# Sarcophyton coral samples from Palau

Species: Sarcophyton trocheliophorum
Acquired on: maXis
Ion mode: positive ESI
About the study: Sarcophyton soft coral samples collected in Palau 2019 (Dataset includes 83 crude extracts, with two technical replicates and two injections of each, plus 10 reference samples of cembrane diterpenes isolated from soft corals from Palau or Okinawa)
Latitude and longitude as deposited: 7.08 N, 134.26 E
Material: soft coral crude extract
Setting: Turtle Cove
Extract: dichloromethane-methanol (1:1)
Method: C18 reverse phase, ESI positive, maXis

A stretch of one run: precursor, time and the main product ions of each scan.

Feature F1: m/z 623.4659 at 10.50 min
above 70% of base peak | 540.0049 / 623.4653
30-70% | 620.5327
10-30% | 84.9992 / 364.2809 / 393.9622 / 455.9826 / 475.9898 / 477.9830 / 558.0125 / 563.4400 / 565.4568 / 621.5364
below 10% | 297.1936 / 331.9406 / 363.2798 / 367.2141 / 369.2339 / 413.9663 / 415.9653 / 541.0060 / 564.4459

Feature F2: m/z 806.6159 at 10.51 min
above 70% of base peak | 806.6158
below 10% | 184.0560 / 803.6103 / 804.6068

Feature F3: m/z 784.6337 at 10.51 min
above 70% of base peak | 276.2560
10-30% | 259.2279 / 277.2592 / 294.2699 / 328.3105 / 424.3734 / 586.5553 / 587.5600 / 604.5641 / 766.6197
below 10% | 260.2320 / 329.3157 / 366.3318 / 394.3605 / 406.3602 / 425.3758 / 588.5674 / 589.5765 / 605.5676 / 767.6256

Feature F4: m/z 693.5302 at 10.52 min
above 70% of base peak | 693.5301
below 10% | 147.9907 / 168.0399 / 173.1124 / 174.0066 / 175.1245 / 185.1117 / 189.1419 / 205.1407 / 309.1308 / 317.2392 / 335.2451 / 353.2315 / 411.2642 / 412.2698 / 436.2867 / 635.5003 / 643.1712 / 651.5048 / 690.5201 / 691.4319 / 691.5259

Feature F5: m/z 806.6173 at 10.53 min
above 70% of base peak | 806.6166
below 10% | 83.0559 / 111.0907 / 128.1190 / 159.0954 / 184.0531 / 225.0595 / 273.2486 / 311.2637 / 343.2181 / 379.2823 / 464.2213 / 496.3239 / 581.4467 / 738.5779 / 741.5771 / 742.5976 / 743.6354 / 745.5706 / 785.5294 / 803.6113 / 804.5916

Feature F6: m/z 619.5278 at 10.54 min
above 70% of base peak | 540.0058 / 619.5264
30-70% | 363.2785
10-30% | 364.2789 / 455.9811 / 475.9873 / 477.9866 / 558.0169 / 617.4811
below 10% | 133.0767 / 147.0932 / 267.1986 / 329.9538 / 331.9429 / 351.9491 / 367.2161 / 393.9651 / 413.9717 / 415.9676 / 541.0061 / 563.4444 / 616.4643

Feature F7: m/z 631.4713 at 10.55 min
above 70% of base peak | 327.2178
30-70% | 560.4943 / 629.4662
10-30% | 328.2237 / 561.5032 / 628.4893 / 628.5420
below 10% | 121.0742 / 133.0767 / 145.0787 / 149.1078 / 171.0953 / 195.0818 / 253.0868 / 265.1825 / 269.1760 / 355.0598 / 373.2247 / 562.5149 / 569.4450 / 569.4900 / 627.5506

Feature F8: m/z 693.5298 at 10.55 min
above 70% of base peak | 693.5280
10-30% | 560.5002 / 690.5142 / 691.4789
below 10% | 135.0942 / 159.0967 / 177.0688 / 327.1845 / 327.2259 / 333.1956 / 343.2142 / 391.2681 / 411.2745 / 435.2755 / 437.2535 / 494.4960 / 613.4705 / 625.4866 / 627.5019 / 633.5037 / 637.4854 / 690.6557

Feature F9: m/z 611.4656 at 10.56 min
above 70% of base peak | 611.4646
10-30% | 355.2170 / 609.4851
below 10% | 93.0390 / 109.0763 / 133.0766 / 135.0914 / 145.0804 / 147.0959 / 149.1106 / 159.0939 / 296.3230 / 325.2057 / 327.2205 / 352.3836 / 353.1990 / 356.2202 / 357.2333 / 608.4620 / 608.6699 / 609.3464 / 609.6748

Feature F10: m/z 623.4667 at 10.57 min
above 70% of base peak | 623.4655
30-70% | 540.0035
10-30% | 477.9859 / 558.0172 / 620.5302
below 10% | 99.0179 / 351.9531 / 353.9479 / 363.2766 / 367.2164 / 393.9609 / 413.9735 / 415.9638 / 455.9842 / 475.9877 / 541.0038 / 560.4967 / 563.4429 / 565.4604 / 621.4377 / 621.4716 / 621.5302

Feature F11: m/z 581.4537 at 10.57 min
above 70% of base peak | 581.4519
30-70% | 579.4374
10-30% | 325.2021
below 10% | 133.0783 / 148.0924 / 159.0942 / 202.1498 / 264.2589 / 282.2634 / 301.2057 / 310.2581 / 323.1886 / 324.1889 / 326.2060 / 327.1877 / 327.2172 / 344.2499 / 566.5102 / 578.4460 / 578.6733 / 579.3583 / 579.5040

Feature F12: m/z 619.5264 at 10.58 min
above 70% of base peak | 619.5270
30-70% | 363.2795 / 540.0031
10-30% | 364.2819 / 415.9674 / 455.9875 / 475.9881 / 477.9852 / 558.0178 / 560.4932 / 616.4747 / 617.4689
below 10% | 238.0922 / 331.9422 / 367.2155 / 393.9590 / 413.9719 / 478.9903 / 541.0076 / 561.5046 / 562.5176 / 616.5724

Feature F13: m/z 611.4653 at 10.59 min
above 70% of base peak | 611.4651
10-30% | 355.2167 / 609.4854
below 10% | 105.0428 / 135.0938 / 149.1102 / 235.1091 / 282.2690 / 325.2070 / 352.3853 / 353.2029 / 356.2210 / 357.2280 / 608.4734 / 608.6711 / 609.6757

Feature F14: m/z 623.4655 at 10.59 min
above 70% of base peak | 623.4661
10-30% | 540.0037 / 620.5341
below 10% | 121.0762 / 331.9417 / 333.9382 / 364.2839 / 367.2157 / 369.2352 / 393.9659 / 413.9682 / 415.9658 / 455.9854 / 475.9925 / 477.9846 / 558.0118 / 560.4978 / 563.4475 / 565.4642 / 620.4584 / 621.4462 / 621.5301

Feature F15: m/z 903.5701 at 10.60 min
above 70% of base peak | 625.2657 / 903.5690
30-70% | 538.2558 / 565.2434 / 626.2692
10-30% | 537.2490 / 566.2477 / 607.2532 / 885.5615 / 886.5593
below 10% | 503.2439 / 504.2463 / 521.2540 / 539.2585 / 581.2764 / 582.2774 / 606.2481 / 608.2594 / 624.2628 / 627.2757 / 887.5640

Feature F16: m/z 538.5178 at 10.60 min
above 70% of base peak | 264.2551
10-30% | 252.2555 / 265.2582 / 282.2678
below 10% | 253.2578 / 283.2744 / 536.6132

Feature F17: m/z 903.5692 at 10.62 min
above 70% of base peak | 625.2654 / 903.5693
30-70% | 538.2589 / 565.2440 / 626.2707
10-30% | 503.2425 / 537.2485 / 539.2580 / 566.2507 / 607.2538 / 624.2581 / 885.5603 / 886.5651
below 10% | 504.2453 / 521.2507 / 567.2483 / 581.2728 / 582.2798 / 606.2465 / 608.2595 / 627.2749 / 887.5616

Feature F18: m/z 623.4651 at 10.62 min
above 70% of base peak | 540.0025 / 623.4655
30-70% | 477.9876
10-30% | 367.2143 / 369.2299 / 393.9659 / 455.9854 / 475.9876 / 558.0135 / 563.4455 / 565.4508 / 620.5317 / 621.4434 / 621.5302
below 10% | 99.0161 / 297.1965 / 364.2881 / 371.2465 / 413.9685 / 415.9651 / 541.0074 / 567.4693

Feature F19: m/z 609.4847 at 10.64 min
above 70% of base peak | 325.2032
30-70% | 607.4692 / 609.4844
10-30% | 107.0588 / 326.2056
below 10% | 133.0763 / 147.0943 / 159.0962 / 173.1111 / 267.1995 / 327.2121 / 538.4276

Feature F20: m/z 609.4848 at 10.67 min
above 70% of base peak | 325.2040
30-70% | 609.4841
10-30% | 107.0589 / 326.2074 / 538.4271 / 607.4689
below 10% | 79.0235 / 91.0266 / 105.0429 / 109.0744 / 119.0619 / 121.0765 / 133.0783 / 145.0775 / 147.0926 / 159.0952 / 173.1115 / 209.1385 / 267.1978 / 357.2265 / 539.4312

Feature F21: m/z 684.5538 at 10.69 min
above 70% of base peak | 684.5545
below 10% | 221.0969 / 275.1112 / 287.2190 / 289.1286 / 295.1010 / 307.1104 / 328.2224 / 373.1774 / 393.3112 / 399.2393 / 401.2670 / 515.4385 / 563.4413 / 564.4471 / 627.5015 / 681.2762 / 681.5324 / 681.5931 / 682.5266 / 682.6020

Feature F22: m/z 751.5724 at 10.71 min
above 70% of base peak | 751.5727
below 10% | 105.0416 / 107.0579 / 147.0971 / 184.0539 / 201.1471 / 203.1638 / 277.1665 / 307.2908 / 321.3032 / 347.2136 / 361.2637 / 362.2653 / 392.2826 / 393.2795 / 411.2654 / 469.3083 / 709.5316 / 748.5146 / 748.5793 / 749.5170 / 749.5685

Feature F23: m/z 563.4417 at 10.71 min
above 70% of base peak | 563.4412
below 10% | 95.0561 / 107.0579 / 119.0607 / 122.0794 / 147.0938 / 149.1114 / 151.0859 / 179.1273 / 182.0578 / 195.0875 / 196.0775 / 307.1914 / 309.2070 / 310.2148 / 310.2962 / 560.4633 / 560.5150 / 561.3138 / 561.3638 / 561.3995 / 561.5163

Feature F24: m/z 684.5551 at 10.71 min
above 70% of base peak | 684.5543
10-30% | 681.5200 / 682.5987
below 10% | 113.0367 / 161.1104 / 275.1109 / 279.1447 / 293.2034 / 297.2669 / 341.2018 / 431.3195 / 563.4364 / 597.4444 / 617.5288 / 623.5004 / 625.4801 / 627.4941 / 667.5316 / 681.3354 / 681.5850 / 682.4359 / 682.5288

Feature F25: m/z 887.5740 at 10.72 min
above 70% of base peak | 591.2596
30-70% | 592.2621 / 609.2703
10-30% | 531.2365 / 608.2603 / 610.2731 / 887.5735
below 10% | 532.2379 / 549.2484 / 559.2346 / 560.2377 / 593.2614 / 611.2764 / 869.5651 / 870.5641 / 884.6259 / 885.6320

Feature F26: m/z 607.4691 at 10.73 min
above 70% of base peak | 607.4691
10-30% | 325.2043
below 10% | 107.0590 / 147.0951 / 186.1317 / 267.1955 / 296.3280 / 297.3241 / 309.2036 / 310.2995 / 323.1911 / 326.2017 / 327.2212 / 349.2240 / 350.2347 / 352.3864 / 355.2182 / 537.4258 / 564.4370 / 604.4688 / 605.4639 / 605.5052

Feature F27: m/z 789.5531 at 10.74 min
above 70% of base peak | 789.5530
10-30% | 279.0727 / 297.0847 / 786.5923 / 787.5822
below 10% | 149.1091 / 233.0706 / 235.0822 / 251.0792 / 255.1992 / 261.0639 / 280.0794 / 298.0891 / 353.1491 / 563.4442 / 617.4053 / 618.4026 / 656.6010 / 667.6025 / 677.4225 / 729.5327 / 730.5358

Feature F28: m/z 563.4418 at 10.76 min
above 70% of base peak | 182.0601 / 563.4423
10-30% | 560.5295 / 561.4040
below 10% | 108.0620 / 121.0752 / 136.9974 / 159.0969 / 173.1166 / 177.1052 / 179.0502 / 183.0625 / 203.1318 / 209.0959 / 219.0807 / 282.2610 / 307.1783 / 309.2090 / 310.3001 / 451.2482 / 561.4677 / 561.5392

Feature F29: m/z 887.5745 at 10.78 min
above 70% of base peak | 591.2599
30-70% | 592.2629 / 609.2708
10-30% | 531.2377 / 608.2627 / 610.2739 / 869.5636 / 887.5732
below 10% | 532.2427 / 549.2483 / 559.2335 / 560.2361 / 593.2653 / 611.2764 / 870.5684

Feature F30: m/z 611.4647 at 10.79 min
above 70% of base peak | 611.4639
30-70% | 355.2157
below 10% | 325.2067 / 327.2191 / 352.3898 / 356.2199 / 357.2151 / 608.4700 / 608.6732 / 609.4833 / 609.6730

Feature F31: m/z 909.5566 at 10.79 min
above 70% of base peak | 631.2526 / 909.5560
30-70% | 632.2560
10-30% | 537.2248 / 555.2368 / 581.2159 / 587.2627 / 613.2418
below 10% | 511.2427 / 538.2289 / 556.2376 / 569.2465 / 571.2240 / 582.2206 / 614.2451 / 633.2579

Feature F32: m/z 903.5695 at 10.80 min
above 70% of base peak | 591.2628 / 625.2661 / 903.5706
30-70% | 538.2584 / 626.2672 / 631.2546
10-30% | 537.2372 / 539.2615 / 565.2433 / 566.2465 / 581.2811 / 592.2629 / 607.2525 / 608.2578 / 613.2417 / 623.2877 / 624.2706 / 869.5645 / 870.5646 / 885.5604 / 886.5554 / 901.5952

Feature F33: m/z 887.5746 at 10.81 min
above 70% of base peak | 591.2604
30-70% | 592.2634 / 609.2709
10-30% | 531.2377 / 608.2637 / 610.2745 / 869.5642 / 887.5746
below 10% | 532.2405 / 548.2412 / 549.2482 / 550.2520 / 559.2337 / 560.2377 / 593.2671 / 611.2775 / 870.5675

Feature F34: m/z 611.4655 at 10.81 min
above 70% of base peak | 611.4650
30-70% | 355.2150 / 609.4843
below 10% | 73.0178 / 121.0751 / 153.0265 / 159.0954 / 187.1337 / 209.1170 / 298.1987 / 303.1578 / 325.1997 / 328.2254 / 352.3887 / 355.0620 / 356.2254 / 357.2274 / 359.2142 / 608.4669 / 608.6728 / 609.3250 / 609.6741

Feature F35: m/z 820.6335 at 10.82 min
above 70% of base peak | 820.6337
below 10% | 383.3652 / 496.3170 / 759.5356 / 760.5393 / 800.6053 / 817.6117 / 818.6078

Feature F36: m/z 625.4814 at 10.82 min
above 70% of base peak | 622.0297
30-70% | 625.4802
10-30% | 297.1966 / 540.0031 / 607.4663 / 623.0350 / 623.5201
below 10% | 84.9992 / 99.0166 / 311.2080 / 331.9446 / 341.1996 / 369.2357 / 371.2505 / 393.9635 / 455.9868 / 477.9843 / 558.0148 / 565.4620 / 608.4694 / 622.5075 / 623.4691

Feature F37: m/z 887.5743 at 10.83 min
above 70% of base peak | 591.2599
30-70% | 592.2628 / 609.2703
10-30% | 531.2372 / 608.2626 / 610.2735 / 869.5629 / 887.5737
below 10% | 532.2409 / 548.2414 / 549.2474 / 550.2512 / 559.2326 / 560.2361 / 593.2658 / 611.2761 / 870.5662

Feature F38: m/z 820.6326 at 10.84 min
above 70% of base peak | 820.6315
below 10% | 146.9598 / 184.0530 / 210.1693 / 359.2112 / 427.2286 / 445.3599 / 624.5680 / 635.5499 / 759.5327 / 760.5332 / 761.5491 / 806.7155 / 817.4393 / 817.6148 / 817.7056 / 818.6094

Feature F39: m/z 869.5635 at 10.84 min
above 70% of base peak | 869.5630
30-70% | 591.2599 / 592.2660 / 593.2762
10-30% | 533.2515 / 534.2513 / 594.2803
below 10% | 104.0793 / 132.0787 / 531.2496 / 535.2548 / 595.2754 / 867.6407 / 867.7383

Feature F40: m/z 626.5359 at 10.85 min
above 70% of base peak | 626.5370
30-70% | 371.2473
10-30% | 84.9999 / 99.0171 / 297.1939 / 372.2489 / 623.0317 / 624.5157
below 10% | 177.1440 / 195.1597 / 309.2075 / 311.2144 / 341.1983 / 541.0179 / 562.5236 / 563.4363 / 565.4550 / 567.4671 / 607.4694 / 623.4733 / 624.0294 / 624.4623

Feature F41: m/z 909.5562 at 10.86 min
above 70% of base peak | 631.2534 / 909.5550
30-70% | 632.2565
10-30% | 537.2235 / 555.2342 / 581.2142 / 587.2637 / 613.2417
below 10% | 511.2421 / 538.2290 / 556.2382 / 582.2189 / 588.2669 / 614.2438 / 633.2599

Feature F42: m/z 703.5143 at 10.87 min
above 70% of base peak | 703.5137
10-30% | 591.3880
below 10% | 97.0711 / 227.1614 / 245.0980 / 255.1944 / 304.1401 / 350.1576 / 355.0578 / 409.3742 / 461.2508 / 479.2573 / 480.2574 / 564.4523 / 565.4611 / 592.3944 / 593.4033 / 644.5652 / 700.5422 / 700.5880 / 701.5480 / 701.6384

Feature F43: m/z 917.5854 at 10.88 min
above 70% of base peak | 551.2639 / 917.5844
30-70% | 552.2689 / 639.2816
10-30% | 553.2693 / 640.2900 / 831.5740
below 10% | 579.2600 / 607.2584 / 608.2612 / 609.2734 / 638.2750 / 641.2817 / 642.2613 / 830.5741 / 885.5554 / 886.5576 / 913.6443 / 914.6757 / 915.5460 / 915.6785

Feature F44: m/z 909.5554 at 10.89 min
above 70% of base peak | 631.2524 / 909.5558
30-70% | 632.2561
10-30% | 537.2234 / 555.2357 / 581.2155 / 587.2596 / 613.2411
below 10% | 511.2459 / 538.2286 / 556.2380 / 582.2184 / 588.2628 / 614.2451 / 633.2570

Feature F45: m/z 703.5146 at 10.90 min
above 70% of base peak | 703.5132
10-30% | 591.3863
below 10% | 83.0567 / 97.0728 / 123.0918 / 147.0936 / 161.1100 / 186.1208 / 187.1269 / 201.1435 / 203.1581 / 255.1986 / 374.2654 / 400.3365 / 416.2505 / 479.2556 / 495.2662 / 592.3898 / 644.5667 / 701.4382 / 701.5324 / 701.5812

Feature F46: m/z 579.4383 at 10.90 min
above 70% of base peak | 196.0759 / 579.4379
below 10% | 109.0745 / 135.0906 / 171.1010 / 173.1102 / 177.1071 / 197.0805 / 210.0911 / 282.2705 / 283.2721 / 284.2423 / 286.2419 / 293.1523 / 323.1897 / 324.1931 / 324.3548 / 335.1777 / 564.5261 / 576.5004 / 577.2888 / 577.4491

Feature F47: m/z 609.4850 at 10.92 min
above 70% of base peak | 609.4843
below 10% | 149.1030 / 193.0629 / 215.1648 / 282.2661 / 296.3207 / 310.2931 / 325.1998 / 327.3260 / 352.3794 / 353.2607 / 354.2731 / 357.2326 / 546.4536 / 551.4383 / 590.6578 / 606.4037 / 606.4681 / 606.6636 / 607.3294 / 607.3881 / 607.4689

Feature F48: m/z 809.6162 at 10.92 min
above 70% of base peak | 809.6146
below 10% | 167.0483 / 173.1075 / 184.0534 / 195.1152 / 215.1604 / 253.1264 / 264.1964 / 273.2484 / 369.3410 / 385.1791 / 435.3154 / 527.3472 / 555.2376 / 583.2518 / 805.6562 / 806.6398 / 806.6979 / 807.5273 / 807.6061 / 807.7066

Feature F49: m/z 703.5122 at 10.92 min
above 70% of base peak | 703.5145
30-70% | 416.2524
10-30% | 417.2552 / 418.2502 / 591.3757 / 700.5506 / 701.5353 / 701.5709
below 10% | 97.0736 / 147.0920 / 149.1103 / 255.1983 / 258.1877 / 293.2011 / 311.2585 / 352.2531 / 400.3376 / 409.3720 / 591.4264 / 592.3934 / 663.4518 / 701.4827

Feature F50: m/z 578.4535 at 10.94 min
above 70% of base peak | 196.0760
30-70% | 578.4536
10-30% | 197.0778
below 10% | 575.3821

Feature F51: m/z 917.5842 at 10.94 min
above 70% of base peak | 917.5849
30-70% | 579.2565 / 639.2823 / 885.5579
10-30% | 552.2686 / 565.2453 / 580.2629 / 607.2564 / 608.2561 / 640.2851 / 886.5580
below 10% | 503.2361 / 521.2486 / 551.2626 / 581.2694 / 606.2483 / 609.2682 / 641.2864 / 799.5474 / 800.5638 / 858.5690 / 887.5601

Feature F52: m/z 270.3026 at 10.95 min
above 70% of base peak | 270.3021
30-70% | 186.2026
below 10% | 102.0997 / 107.0592 / 121.0772 / 187.2093 / 226.2369 / 227.2342

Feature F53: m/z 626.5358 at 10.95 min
above 70% of base peak | 626.5364
10-30% | 85.0004 / 99.0167 / 623.0316 / 624.5271
below 10% | 88.0461 / 121.0748 / 123.0923 / 271.2495 / 285.2102 / 297.1896 / 299.0469 / 311.2142 / 341.1971 / 541.0084 / 565.4494 / 567.4663 / 606.6202 / 623.4837 / 624.0297 / 624.4711 / 624.6340

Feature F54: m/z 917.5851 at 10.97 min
above 70% of base peak | 639.2817 / 917.5842
30-70% | 579.2599 / 885.5586 / 886.5603
10-30% | 552.2726 / 565.2435 / 580.2629 / 607.2560 / 640.2853
below 10% | 503.2406 / 521.2508 / 553.2742 / 566.2486 / 581.2696 / 606.2465 / 608.2575 / 641.2880 / 799.5566 / 800.5587 / 858.5694 / 887.5643

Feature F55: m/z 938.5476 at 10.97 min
above 70% of base peak | 601.2297
30-70% | 602.2319
10-30% | 555.1862 / 556.1889 / 603.2320 / 629.2242 / 630.2278 / 660.2428 / 661.2476 / 879.5321
below 10% | 525.2120 / 557.1874 / 574.2402 / 604.2319 / 628.2164 / 631.2310 / 662.2496 / 880.5340 / 881.5373 / 938.5491

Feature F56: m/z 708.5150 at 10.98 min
above 70% of base peak | 495.2626 / 551.3268 / 607.3896 / 663.4549
30-70% | 552.3302 / 608.3947 / 664.4584
10-30% | 439.1977 / 496.2679 / 553.3365 / 665.4611
below 10% | 440.2044 / 497.2712 / 609.3979 / 705.5308 / 708.5116

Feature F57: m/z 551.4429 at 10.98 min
above 70% of base peak | 551.4399
10-30% | 121.0772 / 296.3183
below 10% | 109.0739 / 124.1432 / 147.0938 / 179.1167 / 191.0517 / 203.1700 / 213.1153 / 223.0500 / 225.0253 / 297.3245 / 298.3335 / 534.5892 / 549.3588 / 549.4551

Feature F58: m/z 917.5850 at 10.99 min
above 70% of base peak | 639.2817 / 917.5848
30-70% | 579.2593 / 607.2539 / 640.2853 / 885.5580
10-30% | 552.2714 / 565.2435 / 580.2647 / 608.2581 / 886.5626
below 10% | 503.2411 / 521.2523 / 553.2766 / 566.2470 / 581.2687 / 606.2475 / 641.2880 / 799.5541 / 800.5592 / 858.5707 / 887.5637

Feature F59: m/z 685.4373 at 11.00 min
above 70% of base peak | 685.4372

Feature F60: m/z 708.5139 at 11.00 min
above 70% of base peak | 495.2626 / 551.3270 / 607.3901 / 663.4540
30-70% | 552.3301 / 608.3940 / 664.4576
10-30% | 439.1980 / 496.2661
below 10% | 440.2009 / 497.2715 / 553.3303 / 609.3984 / 665.4627 / 708.5147

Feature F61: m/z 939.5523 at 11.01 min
above 70% of base peak | 601.2305
30-70% | 602.2323 / 629.2249
10-30% | 603.2268 / 630.2292 / 660.2452 / 661.2465 / 879.5288 / 939.5517
below 10% | 273.0813 / 543.2193 / 555.1882 / 556.1901 / 557.1933 / 574.2449 / 604.2326 / 628.2151 / 631.2250 / 662.2422 / 663.2521 / 880.5410 / 881.5416

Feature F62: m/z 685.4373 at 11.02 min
above 70% of base peak | 685.4374

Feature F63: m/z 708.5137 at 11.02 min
above 70% of base peak | 495.2627 / 551.3265 / 607.3911 / 663.4550
30-70% | 552.3307 / 608.3942 / 664.4576
10-30% | 439.1984 / 496.2660
below 10% | 440.2022 / 497.2684 / 553.3331 / 609.3977 / 665.4605
